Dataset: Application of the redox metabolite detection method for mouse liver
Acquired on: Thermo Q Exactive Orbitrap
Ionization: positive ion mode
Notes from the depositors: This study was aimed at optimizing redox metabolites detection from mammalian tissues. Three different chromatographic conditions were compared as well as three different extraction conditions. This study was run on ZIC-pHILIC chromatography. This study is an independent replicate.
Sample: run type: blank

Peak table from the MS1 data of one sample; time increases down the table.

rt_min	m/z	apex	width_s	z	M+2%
18.91	175.097	1.4e4	12	-	-
18.94	180.102	2.3e4	127	-	-
18.94	153.132	2.1e4	26	-	-
18.94	196.938	1.8e4	21	-	-
18.94	78.956	1.8e4	24	-	-
18.94	107.086	1.2e4	9	-	-
18.97	422.838	1.6e4	38	-	-
18.97	346.883	1.4e4	12	-	-
18.99	164.128	2.6e4	26	-	-
18.99	254.994	2.5e4	77	-	-
18.99	227.164	2.2e4	30	-	-
18.99	141.127	1.7e4	14	-	-
18.99	208.154	1.6e4	18	-	-
19.02	193.159	2.1e4	89	-	-
19.02	180.045	2.0e4	63	-	-
19.02	152.107	2.0e4	36	-	-
19.02	128.959	1.9e4	14	-	-
19.02	155.070	1.8e4	17	-	-
19.02	832.239	1.7e4	15	-	-
19.02	260.149	1.7e4	9	-	-
19.02	194.154	1.6e4	17	-	-
19.04	284.867	2.9e4	65	-	-
19.04	165.091	2.5e4	175	-	-
19.04	167.045	2.1e4	56	-	-
19.04	450.851	1.9e4	36	-	-
19.04	225.185	1.3e4	14	-	-
19.07	106.086	2.7e4	60	-	-
19.07	125.060	2.4e4	14	-	-
19.07	238.180	1.9e4	17	-	-
19.07	165.127	1.7e4	12	-	-
19.07	306.264	1.5e4	26	-	-
19.09	279.180	2.0e4	23	-	-
19.12	214.940	2.8e4	72	-	-
19.12	227.128	1.8e4	48	-	-
19.12	118.050	1.8e4	50	-	-
19.12	256.175	1.5e4	14	-	-
19.14	157.086	2.6e4	12	-	-
19.14	201.123	1.4e4	15	-	-
19.14	153.102	1.4e4	11	-	-
19.17	154.123	2.2e4	59	-	-
19.17	183.175	1.8e4	18	-	-
19.19	182.024	2.6e4	68	-	-
19.19	348.878	2.0e4	29	-	-
19.22	200.951	2.7e4	30	-	-
19.22	280.923	2.2e4	33	-	-
19.22	249.206	1.9e4	11	-	-
19.22	297.925	1.9e4	14	-	-
19.22	143.070	1.8e4	14	-	-
19.24	133.101	2.7e4	164	-	-
19.24	111.055	2.0e4	17	-	-
19.27	184.133	3.0e4	12	-	-
19.27	229.143	2.4e4	24	-	-
19.27	137.071	2.2e4	27	-	-
19.29	145.134	3.0e4	48	-	-
19.29	293.174	2.7e4	39	-	-
19.29	166.086	2.5e4	33	-	-
19.29	244.932	2.3e4	80	-	-
19.32	145.170	2.8e4	104	-	-
19.32	255.232	2.0e4	39	-	-
19.32	112.076	2.0e4	38	-	-
19.32	140.071	1.7e4	21	-	-
19.32	196.126	1.7e4	20	-	-
19.34	150.128	2.1e4	94	-	-
19.37	144.175	3.0e4	208	-	-
19.37	224.186	1.8e4	17	-	-
19.39	175.112	2.8e4	44	-	-
19.39	280.175	2.2e4	71	-	-
19.39	181.086	2.1e4	17	-	-
19.42	305.251	2.3e4	38	-	-
19.42	257.967	2.2e4	29	-	-
19.42	122.006	2.2e4	38	-	-
19.42	297.925	2.0e4	14	-	-
19.42	153.132	1.9e4	48	-	-
19.42	204.123	1.9e4	23	-	-
19.42	82.014	1.8e4	11	-	-
19.42	249.206	1.7e4	11	-	-
19.42	221.017	1.7e4	26	-	-
19.44	236.897	2.7e4	103	-	-
19.44	198.962	2.0e4	44	-	-
19.44	145.122	1.9e4	30	-	-
19.44	137.133	1.7e4	12	-	-
19.47	462.820	2.3e4	11	-	-
19.47	176.989	2.1e4	50	-	-
19.47	240.943	2.1e4	50	-	-
19.47	284.867	2.1e4	39	-	-
19.47	159.157	1.9e4	63	-	-
19.47	171.993	1.9e4	27	-	-
19.47	260.149	1.8e4	17	-	-
19.47	137.060	1.7e4	11	-	-
19.47	175.097	1.7e4	17	-	-
19.49	262.912	2.2e4	14	-	-
19.49	298.922	2.2e4	33	-	-
19.49	158.081	1.9e4	18	-	-
19.49	312.900	1.4e4	12	-	-
19.52	220.133	2.2e4	27	-	-
19.52	149.096	1.6e4	17	-	-
19.52	300.923	1.6e4	23	-	-
19.54	181.159	2.3e4	24	-	-
19.57	440.837	2.4e4	20	-	-
19.57	279.180	2.0e4	38	-	-
